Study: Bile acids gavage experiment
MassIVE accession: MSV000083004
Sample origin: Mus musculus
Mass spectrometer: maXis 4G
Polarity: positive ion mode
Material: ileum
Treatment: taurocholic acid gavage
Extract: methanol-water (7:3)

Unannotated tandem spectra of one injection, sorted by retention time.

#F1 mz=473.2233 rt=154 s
# mass|rel_int
116.073|23.0
129.106|16.5
155.083|99.9
185.130|18.6
187.108|20.1
197.128|17.2
201.088|16.8
201.123|49.1
203.103|16.0
205.083|30.8
215.135|26.8
216.099|16.4
217.081|20.4
227.101|57.9
228.131|25.3
229.119|100.0
231.100|24.4
242.148|17.4
243.135|26.0
268.165|58.9
339.200|23.7
358.160|22.9

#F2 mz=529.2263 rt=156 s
# mass|rel_int
86.103|25.8
110.064|12.8
129.105|19.8
155.083|15.6
157.133|36.8
173.095|26.3
183.078|23.9
185.095|14.5
185.127|16.7
186.091|12.3
187.108|12.5
199.108|14.4
201.088|100.0
209.093|87.5
213.088|20.9
226.119|68.9
261.144|12.3
272.124|28.6
286.175|45.6
327.129|37.2
357.213|17.2
358.213|12.4

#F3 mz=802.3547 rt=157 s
# mass|rel_int
136.064|27.9
180.104|18.4
185.094|24.6
192.076|22.9
213.090|50.6
216.097|30.0
243.111|23.5
298.173|23.7
326.170|63.1
339.204|21.8
343.193|25.6
344.161|17.9
454.230|89.1
455.229|28.9
459.184|32.5
460.168|28.0
477.192|74.3
478.191|24.2
568.267|31.4
622.028|54.9
785.335|21.4
802.356|100.0

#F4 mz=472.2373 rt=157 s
# mass|rel_int
86.102|13.8
102.060|16.1
110.075|10.9
116.074|16.8
127.088|22.9
129.105|14.7
130.052|15.1
143.121|16.9
155.084|100.0
156.087|15.6
171.115|19.6
183.116|25.8
183.150|19.5
187.111|12.2
201.124|25.8
205.086|14.1
211.109|12.4
213.083|10.5
227.103|14.7
228.132|17.1
229.120|37.0
268.165|12.1

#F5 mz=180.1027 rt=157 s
# mass|rel_int
77.043|11.7
78.045|2.5
84.090|3.1
90.048|2.7
91.060|22.6
93.074|6.6
102.029|2.6
102.047|2.8
103.059|100.0
104.062|18.6
110.073|3.8
117.064|2.9
118.071|3.6
119.078|5.9
120.084|46.0
121.068|2.7
132.079|2.9
142.070|2.5
160.059|2.6

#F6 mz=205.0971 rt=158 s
# mass|rel_int
91.059|32.4
103.060|4.6
115.058|65.5
116.061|12.7
117.061|65.5
118.069|100.0
119.072|5.2
127.061|6.0
128.053|4.5
130.068|39.0
131.073|5.5
132.082|27.6
140.052|5.2
141.058|5.5
142.067|37.6
143.075|97.0
144.083|28.9
145.067|3.8
146.062|25.0
155.062|5.6
159.092|5.8
170.061|6.6

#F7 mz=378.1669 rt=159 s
# mass|rel_int
84.050|14.0
102.058|17.6
104.057|24.2
110.075|25.5
116.075|21.4
120.085|49.4
130.090|16.1
136.079|100.0
137.078|15.8
143.122|19.1
150.059|35.7
156.076|14.8
167.083|56.0
170.063|19.5
174.132|25.9
185.094|23.8
201.127|29.2
213.086|44.1
215.085|13.1
233.126|58.8
261.082|16.1
279.131|30.2

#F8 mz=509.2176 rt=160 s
# mass|rel_int
110.075|15.6
116.080|10.3
130.052|12.8
131.085|12.8
136.067|31.4
155.120|34.4
156.080|62.0
173.101|11.2
188.068|10.4
201.119|14.8
203.123|100.0
204.125|14.8
216.092|22.8
229.117|17.8
230.112|21.9
231.116|20.6
239.116|11.2
257.123|32.1
314.171|10.2
347.129|12.3
364.155|10.6
365.165|13.2

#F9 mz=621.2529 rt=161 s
# mass|rel_int
102.059|31.2
129.106|31.9
148.063|34.7
161.075|30.2
185.092|24.1
187.071|71.2
188.071|26.3
189.068|31.0
195.113|31.1
213.088|35.3
227.102|29.1
244.093|95.0
245.077|36.1
279.104|36.0
299.138|35.4
375.134|24.6
393.970|25.6
398.205|66.3
401.166|24.2
455.988|26.5
477.994|24.3
540.007|100.0

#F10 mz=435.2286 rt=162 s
# mass|rel_int
86.101|3.8
120.083|7.7
140.074|5.5
173.092|4.2
173.131|4.9
176.109|13.9
183.149|3.7
185.095|4.7
186.090|4.5
187.109|100.0
188.111|9.6
201.124|6.1
203.103|33.6
211.144|4.6
221.128|12.1
231.096|18.3
244.165|10.3
249.121|4.2
302.133|4.2
325.185|6.4
358.206|6.2
396.222|3.9

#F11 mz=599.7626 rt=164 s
# mass|rel_int
136.078|100.0
137.068|6.7
137.082|7.5
152.057|14.6
175.076|10.3
187.112|6.2
213.126|9.6
216.089|12.1
217.118|6.6
223.112|6.2
229.157|7.6
234.140|6.4
235.141|14.5
263.135|6.7
300.158|8.9
320.122|11.0
338.142|6.4
348.118|40.5
366.130|34.4
407.227|16.6
465.194|12.5
562.277|6.1

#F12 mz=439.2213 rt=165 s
# mass|rel_int
110.076|66.0
136.078|15.5
143.120|56.0
156.080|14.3
171.114|27.9
199.107|20.3
203.104|8.4
215.139|100.0
216.141|16.9
221.104|17.5
227.103|25.4
235.122|10.4
239.114|13.2
267.106|37.6
334.182|8.6
352.197|17.9
354.174|19.7
356.146|33.4
378.139|11.9
396.150|29.2
424.145|17.3
437.237|26.2

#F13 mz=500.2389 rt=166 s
# mass|rel_int
86.101|16.1
156.079|40.3
183.154|9.8
185.166|100.0
186.169|12.5
187.106|14.8
201.127|13.5
211.143|10.2
213.090|11.4
213.161|45.0
215.144|9.9
226.120|10.7
227.102|12.6
229.122|11.2
239.113|10.2
257.124|55.4
258.119|10.8
285.156|10.3
288.117|22.5
328.184|11.1
384.222|10.2
413.206|13.5

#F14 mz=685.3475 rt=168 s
# mass|rel_int
147.076|13.4
184.112|7.9
185.090|11.5
187.105|8.2
199.107|7.4
212.104|100.0
213.100|11.9
229.121|8.4
230.111|8.1
243.135|13.0
244.128|12.7
260.159|14.6
280.165|7.7
297.187|9.3
325.184|43.2
326.186|8.2
409.206|8.3
426.196|19.4
454.237|8.0
471.254|54.2
472.261|12.4
539.279|20.0

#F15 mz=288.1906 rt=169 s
# mass|rel_int
82.069|4.9
83.066|4.6
84.048|6.7
84.087|12.2
86.102|100.0
91.061|6.3
93.044|5.3
96.045|4.3
96.082|4.5
100.082|6.9
102.056|5.3
110.075|30.9
116.074|12.8
129.104|8.8
130.104|5.1
141.069|5.8
143.120|49.3
144.123|8.2
164.042|5.4
175.121|5.0
194.117|5.0
214.080|5.6

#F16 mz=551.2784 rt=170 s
# mass|rel_int
84.086|4.9
120.085|100.0
121.088|7.3
129.105|19.6
130.089|12.3
147.115|23.3
186.125|15.6
187.111|4.2
204.134|51.0
205.138|6.0
207.112|8.2
217.098|10.1
235.108|4.3
261.124|23.7
262.127|4.8
273.155|5.2
274.116|4.6
291.166|51.0
292.169|7.0
330.144|5.3
438.232|13.4
551.282|33.7

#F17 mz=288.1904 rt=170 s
# mass|rel_int
84.049|4.4
84.086|12.7
86.102|100.0
93.048|6.0
98.024|4.3
110.074|32.2
112.091|7.8
114.107|6.4
116.075|31.4
126.104|4.6
127.092|8.2
129.105|52.1
130.056|4.3
130.097|15.6
132.104|11.5
143.121|28.5
144.132|4.3
169.083|6.8
175.119|18.3
176.122|5.2
226.118|4.2
243.142|5.1

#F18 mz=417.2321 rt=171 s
# mass|rel_int
84.048|4.7
86.102|11.7
116.075|10.1
128.073|3.7
129.107|6.6
143.121|8.6
144.043|3.5
155.084|4.0
162.056|100.0
163.059|13.1
169.136|4.9
173.129|10.9
175.121|4.3
181.099|3.4
186.125|3.6
187.105|3.3
190.054|13.1
201.127|4.2
208.060|16.3
213.088|5.2
227.101|4.2
229.156|5.5

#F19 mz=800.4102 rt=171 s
# mass|rel_int
120.083|19.1
208.058|20.3
217.120|32.5
226.123|15.2
229.121|15.3
244.127|14.6
244.169|14.3
297.155|53.8
318.169|15.3
325.185|18.9
373.171|21.3
389.243|21.0
396.218|64.4
465.242|22.5
483.253|23.0
548.278|21.9
566.290|61.2
567.300|29.9
584.307|44.2
585.310|23.3
622.049|20.1
800.420|100.0

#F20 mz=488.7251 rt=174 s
# mass|rel_int
120.084|100.0
121.087|9.1
129.068|5.4
175.120|9.0
177.104|16.3
187.110|7.7
191.119|14.1
197.130|5.1
201.121|6.8
205.096|11.8
215.137|8.9
219.112|7.8
229.118|6.1
229.154|6.8
242.151|6.8
243.137|9.9
255.146|25.2
258.143|5.2
272.164|12.5
276.135|30.6
343.208|29.2
458.232|17.9

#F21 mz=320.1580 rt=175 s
# mass|rel_int
86.101|12.2
110.074|80.1
111.080|7.0
114.096|17.6
120.084|11.4
129.105|6.0
143.120|32.4
146.063|10.4
150.061|7.9
155.085|8.8
159.115|100.0
160.119|16.2
166.088|8.6
173.130|20.0
187.088|6.1
188.072|30.1
195.083|8.5
223.105|9.9
234.096|7.8
252.108|12.9
277.128|7.8
302.120|7.5

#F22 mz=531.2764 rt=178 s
# mass|rel_int
86.102|21.5
129.105|22.6
136.078|100.0
143.123|41.7
159.080|19.5
173.056|28.0
182.083|28.2
183.114|19.5
186.091|22.1
187.071|22.8
201.125|30.6
202.090|22.3
203.101|20.8
213.089|23.8
216.096|29.7
217.118|26.0
229.119|30.4
239.100|20.4
242.149|21.5
265.119|37.4
299.173|38.5
301.115|24.1

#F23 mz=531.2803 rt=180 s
# mass|rel_int
86.101|39.3
116.073|21.9
129.107|27.8
136.078|100.0
143.122|24.3
169.062|21.1
173.131|27.1
175.121|32.7
182.083|31.8
183.109|23.1
185.094|20.4
186.087|48.7
187.109|31.2
201.124|53.6
203.102|36.1
217.120|21.6
229.119|20.9
229.154|73.2
231.096|30.8
265.118|59.7
299.172|21.8
531.284|26.0

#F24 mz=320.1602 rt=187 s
# mass|rel_int
86.102|21.7
103.059|11.5
110.075|69.7
111.076|20.4
120.084|60.7
127.091|20.0
129.105|20.5
136.078|18.2
141.104|10.9
143.122|16.0
147.112|13.9
156.078|24.2
159.115|100.0
167.092|12.7
173.131|22.2
175.119|42.8
177.106|26.7
195.089|15.3
244.166|17.4
252.107|13.7
277.129|22.5
284.113|12.4

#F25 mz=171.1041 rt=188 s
# mass|rel_int
84.088|24.4
85.087|10.7
91.060|8.1
92.042|6.6
93.049|14.1
95.063|18.1
110.074|100.0
111.059|6.3
111.079|10.0
112.114|6.8
122.076|8.5
127.062|6.3
129.104|7.0
130.064|12.7
130.089|19.7
133.057|9.0
138.137|5.7
139.052|6.2
143.074|11.0
147.069|8.8
155.116|5.5
165.068|5.8

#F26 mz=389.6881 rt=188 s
# mass|rel_int
110.075|52.4
120.085|18.7
129.106|48.7
141.104|22.6
143.121|49.0
147.115|28.3
156.078|23.9
171.116|22.1
173.130|52.1
175.121|23.4
185.166|19.5
197.129|27.2
199.107|39.2
201.122|23.0
213.088|21.7
215.138|100.0
219.134|27.1
227.100|37.8
258.145|20.3
267.109|23.8
354.175|19.0
356.144|20.5

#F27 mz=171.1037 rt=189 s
# mass|rel_int
83.066|32.1
84.086|34.5
91.059|8.2
93.051|27.5
95.064|18.0
96.086|7.1
107.054|6.8
110.075|100.0
111.076|9.9
116.060|9.4
118.069|8.7
121.044|7.8
129.100|6.8
130.067|35.0
130.089|7.5
131.068|8.6
132.083|9.3
142.066|13.3
143.076|39.6
157.080|7.5
158.095|7.1
159.113|8.6

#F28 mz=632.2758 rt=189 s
# mass|rel_int
86.102|14.8
102.060|25.5
144.069|19.2
171.113|12.4
172.062|56.2
183.113|13.0
201.121|17.9
203.137|15.4
213.090|15.2
215.139|23.4
229.117|13.7
229.155|15.7
231.096|12.3
241.082|28.6
243.133|18.4
259.092|100.0
283.089|18.7
301.103|81.7
302.107|12.2
372.182|12.5
430.145|35.2
630.339|13.0

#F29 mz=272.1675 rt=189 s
# mass|rel_int
84.050|14.9
84.086|34.4
86.100|27.1
102.059|22.4
110.075|57.1
111.071|13.8
116.075|13.9
129.104|45.8
130.067|16.0
130.090|44.1
141.106|20.0
143.118|19.4
147.115|24.8
156.078|31.0
158.095|50.0
175.122|100.0
183.115|18.1
195.106|17.8
197.129|14.0
221.100|13.6
226.122|16.9
227.107|15.5

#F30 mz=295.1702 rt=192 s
# mass|rel_int
84.050|14.2
84.086|26.4
86.101|9.7
91.059|8.8
102.059|10.7
104.056|19.3
110.075|43.9
119.052|15.2
120.084|51.7
125.071|9.0
129.106|42.2
130.090|23.1
136.077|100.0
143.120|15.3
147.115|25.0
155.085|8.9
156.079|21.5
159.086|8.8
166.089|12.0
183.115|13.1
187.111|9.4
204.133|8.9

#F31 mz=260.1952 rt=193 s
# mass|rel_int
84.048|7.1
84.086|100.0
85.017|30.3
86.102|9.0
91.061|8.6
95.066|6.9
103.056|19.1
110.075|38.1
115.059|7.5
118.069|7.2
120.083|33.5
129.106|11.7
130.092|7.7
136.082|10.5
142.067|7.2
143.076|8.0
144.081|12.2
156.078|11.1
159.099|8.2
160.079|8.3
170.059|9.3
196.064|6.4

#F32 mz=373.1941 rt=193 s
# mass|rel_int
84.086|17.9
86.101|26.0
110.076|21.8
116.076|29.9
120.084|21.0
129.069|18.9
129.105|100.0
130.088|28.1
143.120|22.6
147.114|43.8
157.100|16.6
173.095|19.8
175.121|45.9
185.129|16.9
196.148|18.2
197.130|40.3
199.180|22.3
201.125|28.1
215.136|28.1
260.199|23.3
262.139|16.8
304.161|21.4

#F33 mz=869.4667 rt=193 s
# mass|rel_int
204.083|6.9
211.145|5.3
231.099|4.9
242.146|5.0
246.093|4.6
303.201|4.8
325.188|15.9
341.178|5.9
342.191|4.8
358.209|6.5
399.228|4.3
400.187|4.5
431.203|4.5
470.225|28.4
471.223|8.7
472.223|8.7
483.195|5.4
568.337|6.9
626.317|6.0
639.385|13.0
866.390|5.9
869.473|100.0

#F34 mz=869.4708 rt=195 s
# mass|rel_int
129.107|14.6
203.107|6.3
231.165|6.5
242.148|7.5
243.133|11.3
244.164|16.0
245.185|7.9
253.129|9.5
325.184|19.6
341.184|5.9
342.171|6.2
382.198|5.6
399.261|6.5
431.197|7.1
470.220|33.3
471.231|9.4
570.353|5.9
622.025|8.9
626.322|10.8
865.424|9.6
867.408|8.6
869.476|100.0

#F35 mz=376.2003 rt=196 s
# mass|rel_int
84.086|22.8
86.102|19.7
110.077|29.0
120.085|100.0
129.106|66.5
130.090|27.9
136.079|22.3
143.121|23.3
147.114|29.3
181.097|19.3
185.091|18.3
197.130|16.5
199.111|20.1
200.137|15.6
203.106|22.6
207.110|21.8
215.138|18.7
243.089|16.7
248.161|32.0
262.143|16.5
263.134|17.5
349.206|22.6

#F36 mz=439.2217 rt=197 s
# mass|rel_int
86.101|17.0
110.076|87.9
129.106|27.8
143.121|76.9
156.079|36.8
171.112|30.4
186.127|33.4
195.088|21.9
199.108|29.7
212.102|17.6
215.139|100.0
221.103|26.5
227.103|27.4
229.155|77.4
235.119|34.7
253.129|26.2
267.109|31.5
354.172|18.5
356.144|32.6
357.179|21.2
396.150|28.3
424.145|17.7

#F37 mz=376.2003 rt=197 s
# mass|rel_int
86.101|33.6
110.074|28.0
120.085|100.0
129.105|60.6
130.091|24.4
136.079|32.8
143.120|40.7
147.113|28.6
159.078|28.6
171.116|27.2
181.098|23.2
185.093|51.1
187.102|19.8
188.071|21.9
197.128|25.6
201.103|27.3
201.127|23.0
207.113|41.0
230.150|23.5
248.160|76.0
263.137|29.5
349.205|26.5

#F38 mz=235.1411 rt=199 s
# mass|rel_int
83.065|6.8
84.086|26.8
86.102|7.4
102.057|11.1
103.061|6.9
110.075|100.0
111.078|8.0
112.086|8.0
116.074|8.6
120.082|10.0
122.074|5.9
129.106|16.5
130.091|15.2
138.067|6.3
141.107|6.4
147.119|8.1
156.079|25.3
165.078|7.1
178.140|15.0
191.068|5.3
220.110|5.8
223.157|6.6

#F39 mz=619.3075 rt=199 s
# mass|rel_int
102.060|37.1
129.107|26.6
147.115|27.7
173.055|36.5
201.125|53.0
212.103|24.4
215.140|42.2
217.117|29.9
227.111|25.5
229.117|42.7
230.116|27.5
260.163|25.7
289.085|88.6
302.099|42.4
358.164|38.7
360.121|39.3
393.969|26.5
401.168|28.8
477.987|30.5
540.003|100.0
558.014|41.8
619.308|61.1

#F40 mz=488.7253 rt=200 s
# mass|rel_int
120.084|100.0
121.087|9.8
129.068|6.3
129.104|4.6
175.120|8.6
177.102|13.4
191.119|16.4
201.124|5.4
205.097|8.3
215.139|6.4
219.113|9.4
229.119|4.4
231.112|5.6
243.133|6.0
255.145|22.7
272.169|11.8
276.133|34.7
277.137|4.0
343.207|33.8
347.169|4.0
458.233|19.6
459.235|5.3

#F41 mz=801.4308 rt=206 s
# mass|rel_int
203.104|57.2
215.138|20.0
242.148|18.4
243.137|17.5
244.165|22.5
274.138|24.5
286.175|37.8
326.169|19.0
357.215|24.2
379.193|22.9
397.210|54.3
415.215|66.3
416.215|19.2
468.239|25.3
486.257|66.7
487.252|29.0
528.301|41.1
571.346|17.0
581.325|33.0
599.337|100.0
600.335|20.5
801.434|25.0

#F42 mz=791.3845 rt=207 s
# mass|rel_int
183.151|20.6
186.125|24.3
187.110|9.1
211.143|39.9
214.120|29.1
216.099|9.8
244.129|10.3
247.130|7.8
293.109|9.8
311.168|13.7
357.212|8.0
368.148|13.3
369.146|7.8
374.207|24.9
375.211|8.9
424.254|15.3
503.247|15.6
578.278|100.0
579.286|18.3
587.326|10.5
660.266|8.0
789.406|9.1

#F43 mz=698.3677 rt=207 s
# mass|rel_int
120.086|12.8
127.090|43.3
155.083|100.0
197.132|23.6
201.122|13.2
214.116|13.1
217.085|14.5
229.155|15.3
252.134|94.8
253.136|27.2
266.184|12.4
272.163|22.7
323.207|70.5
329.183|22.1
351.201|58.4
410.239|26.6
438.236|35.7
439.230|11.9
544.292|14.3
549.265|12.1
567.278|21.7
698.370|87.5

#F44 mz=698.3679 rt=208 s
# mass|rel_int
127.089|36.4
155.084|82.0
169.135|17.4
217.082|17.2
224.143|13.2
242.110|10.3
244.126|9.3
245.115|12.8
252.134|100.0
253.138|17.8
284.160|11.4
294.180|9.7
323.206|69.1
324.214|12.8
329.186|9.1
351.202|64.3
352.207|10.5
420.225|14.7
438.234|32.2
544.300|19.6
567.279|23.8
698.370|69.1

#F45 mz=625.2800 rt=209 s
# mass|rel_int
120.084|20.4
201.124|15.7
207.114|100.0
208.117|14.3
211.145|7.0
215.138|9.3
219.133|14.5
226.117|9.3
227.102|8.3
229.118|9.1
235.109|45.2
275.176|8.5
286.141|7.4
292.128|11.1
297.192|7.8
320.123|8.3
407.154|26.3
408.160|7.9
492.242|8.1
540.007|9.9
622.029|57.1
623.029|24.9

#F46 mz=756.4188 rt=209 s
# mass|rel_int
136.071|7.7
183.149|7.8
197.130|9.7
213.127|9.4
215.139|11.3
229.132|7.5
272.159|100.0
273.159|17.8
299.207|7.9
343.201|9.3
354.174|8.1
368.193|18.5
371.230|7.5
372.192|9.1
386.201|8.5
439.269|14.8
457.278|18.5
467.260|65.5
468.266|17.1
485.273|41.5
572.308|8.6
756.413|28.7

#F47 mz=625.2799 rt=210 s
# mass|rel_int
86.099|9.3
120.086|19.3
129.106|11.6
136.076|8.3
155.084|10.2
201.125|23.9
207.114|100.0
208.116|16.6
215.141|8.3
219.132|14.6
226.119|9.8
229.118|9.8
235.107|39.2
275.173|10.3
292.132|9.4
320.124|13.2
325.189|9.3
407.156|28.8
408.158|13.1
540.005|16.6
622.029|70.8
623.030|27.6

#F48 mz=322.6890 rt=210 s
# mass|rel_int
84.087|24.7
86.102|20.0
110.075|58.4
113.076|20.7
116.076|26.0
120.085|100.0
129.104|91.3
130.088|15.2
138.067|17.1
139.085|16.1
156.079|37.0
157.132|18.8
158.095|23.2
159.078|16.8
166.088|26.5
175.118|63.7
177.103|25.7
201.124|41.3
215.114|24.7
221.105|17.2
229.117|16.4
286.156|18.0

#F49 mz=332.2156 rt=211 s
# mass|rel_int
84.050|9.5
84.087|43.7
86.102|51.8
91.061|17.7
95.064|17.7
102.060|10.8
103.059|9.4
110.076|100.0
110.104|11.8
112.094|14.2
116.073|11.9
120.085|29.9
128.110|32.3
129.108|25.0
132.085|14.8
136.079|26.7
159.092|26.2
173.130|57.8
175.123|10.5
181.096|12.3
201.127|9.6
227.124|10.7

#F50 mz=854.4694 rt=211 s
# mass|rel_int
187.108|17.6
200.106|9.9
228.133|16.8
229.155|9.3
270.177|10.5
425.173|10.2
442.207|16.0
443.218|9.8
469.268|11.6
470.262|10.2
510.266|12.3
515.279|10.5
538.257|28.7
555.284|44.7
556.293|16.8
623.361|9.8
650.355|17.4
651.351|35.9
668.371|100.0
669.373|43.4
670.390|11.7
854.472|28.1

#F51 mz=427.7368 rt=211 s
# mass|rel_int
86.102|15.3
110.075|22.9
116.074|19.4
129.104|26.8
136.080|31.8
147.116|27.6
169.135|27.8
171.114|15.1
173.131|34.1
175.123|13.3
183.150|14.3
185.167|15.6
187.073|17.7
187.108|100.0
197.129|35.0
198.084|13.5
199.108|15.7
201.125|28.3
211.143|17.9
215.139|63.5
228.136|19.2
229.155|82.8

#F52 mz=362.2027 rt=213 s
# mass|rel_int
84.087|43.0
86.103|50.8
102.061|18.8
103.060|18.8
110.075|79.3
112.083|19.3
116.072|22.1
120.084|100.0
121.086|15.2
129.105|36.7
130.066|26.0
130.089|21.1
156.079|31.3
156.105|20.3
157.097|17.3
167.121|17.3
183.114|17.4
184.109|15.8
189.091|18.4
201.125|18.4
215.137|24.2
217.132|15.3

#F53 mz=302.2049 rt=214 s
# mass|rel_int
84.050|10.4
84.086|36.0
85.089|4.5
86.102|100.0
87.103|7.7
102.056|5.1
103.060|8.1
110.075|42.9
111.083|6.0
120.082|10.1
122.071|4.6
129.105|19.2
130.067|9.6
132.087|8.4
136.080|11.1
143.119|59.5
156.079|9.1
170.058|5.1
175.128|4.8
180.121|4.9
188.072|6.0
226.117|7.7

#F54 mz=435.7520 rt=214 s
# mass|rel_int
84.086|21.4
86.101|36.2
110.076|36.3
116.074|34.6
120.085|35.5
129.104|100.0
141.069|22.0
143.120|35.5
155.122|35.0
156.079|20.0
171.114|21.4
183.114|45.8
200.139|83.2
201.124|58.1
203.102|25.9
210.124|19.6
212.141|33.6
213.089|24.5
230.150|37.9
244.165|40.9
263.136|20.3
299.174|19.5

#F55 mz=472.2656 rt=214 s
# mass|rel_int
86.101|78.2
129.106|86.3
143.121|37.9
155.082|49.7
173.131|46.0
183.113|40.2
185.129|44.7
193.097|47.5
197.129|43.9
200.140|100.0
201.127|81.6
211.145|55.4
215.140|39.8
226.117|87.6
229.155|85.7
230.079|46.9
230.117|37.8
230.151|39.3
242.151|53.5
339.200|43.8
357.209|96.7
470.295|54.3

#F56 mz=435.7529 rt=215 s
# mass|rel_int
86.102|24.5
110.076|37.5
116.073|24.1
120.084|21.9
129.106|100.0
132.104|25.3
136.077|15.4
143.123|29.1
147.115|17.2
156.078|23.8
171.112|17.4
183.113|34.2
186.087|19.1
189.123|16.6
200.139|88.4
201.125|53.6
212.102|15.2
213.091|26.0
219.113|17.6
221.128|22.2
230.151|54.3
244.165|20.3

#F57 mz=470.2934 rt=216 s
# mass|rel_int
86.102|22.2
110.073|21.5
129.106|54.5
183.118|25.8
183.150|39.8
187.108|25.8
200.141|39.9
201.123|22.5
203.139|21.1
211.147|22.8
226.119|78.0
227.105|21.5
228.133|26.2
229.156|24.0
230.150|43.3
243.134|24.9
268.164|31.0
311.206|22.8
339.202|30.3
357.212|100.0
358.215|21.1
470.294|45.9

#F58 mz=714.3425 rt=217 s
# mass|rel_int
84.087|9.7
110.075|8.9
120.084|54.0
129.105|97.2
186.125|69.6
199.107|8.1
215.140|9.7
243.131|9.6
261.122|56.6
262.127|8.8
273.154|45.9
274.117|10.9
310.176|27.5
329.179|11.8
330.146|18.4
348.154|11.7
367.195|26.9
387.163|20.3
420.223|16.2
454.228|25.5
601.302|11.3
714.344|100.0

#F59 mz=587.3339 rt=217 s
# mass|rel_int
110.076|33.3
120.086|22.5
129.103|31.2
136.078|22.2
157.135|24.8
159.079|22.3
169.100|24.3
183.117|24.5
185.165|24.7
186.127|42.2
201.124|62.0
203.111|24.7
212.107|24.4
213.160|24.2
215.140|67.4
229.114|28.8
229.153|52.3
243.135|100.0
244.131|22.7
272.165|36.8
357.176|52.0
585.333|26.3

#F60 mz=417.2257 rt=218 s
# mass|rel_int
84.085|28.4
86.103|77.8
110.076|28.6
120.084|48.7
129.106|95.9
143.121|100.0
147.114|44.0
156.079|28.5
157.135|20.1
159.094|23.0
159.115|19.6
169.137|18.3
171.115|46.4
173.094|25.3
173.130|26.1
185.129|19.4
197.130|24.1
201.122|40.0
215.140|19.6
229.122|26.7
247.128|19.5
286.135|20.0

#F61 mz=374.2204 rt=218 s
# mass|rel_int
84.087|48.8
86.102|71.5
102.059|32.3
110.075|69.4
116.076|26.1
120.084|69.7
129.106|74.1
132.106|40.4
136.078|33.2
143.122|61.6
147.116|34.6
156.077|100.0
175.119|57.0
183.148|25.7
197.129|59.6
199.110|23.1
199.183|34.5
201.121|34.1
215.140|90.5
216.139|24.1
242.150|22.8
243.135|72.4

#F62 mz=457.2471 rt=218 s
# mass|rel_int
86.100|32.2
110.075|69.7
129.107|56.4
147.116|41.3
156.080|54.6
171.115|32.3
173.128|26.0
183.113|34.0
185.094|24.9
199.179|25.7
200.142|48.6
201.125|41.6
212.102|27.5
213.086|32.5
215.142|32.2
217.083|25.0
217.138|27.6
228.133|55.1
229.123|26.5
229.155|100.0
237.137|53.0
265.121|26.0

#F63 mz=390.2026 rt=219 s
# mass|rel_int
84.085|32.1
86.102|32.4
102.060|28.6
110.076|100.0
120.084|66.7
129.105|83.2
130.089|34.3
143.117|28.3
147.116|32.7
156.078|28.8
159.093|27.2
159.116|27.3
183.151|29.0
188.069|50.0
215.136|28.4
225.098|30.6
226.115|27.7
235.114|27.3
237.135|27.8
263.142|27.8
269.160|49.1
321.176|29.1
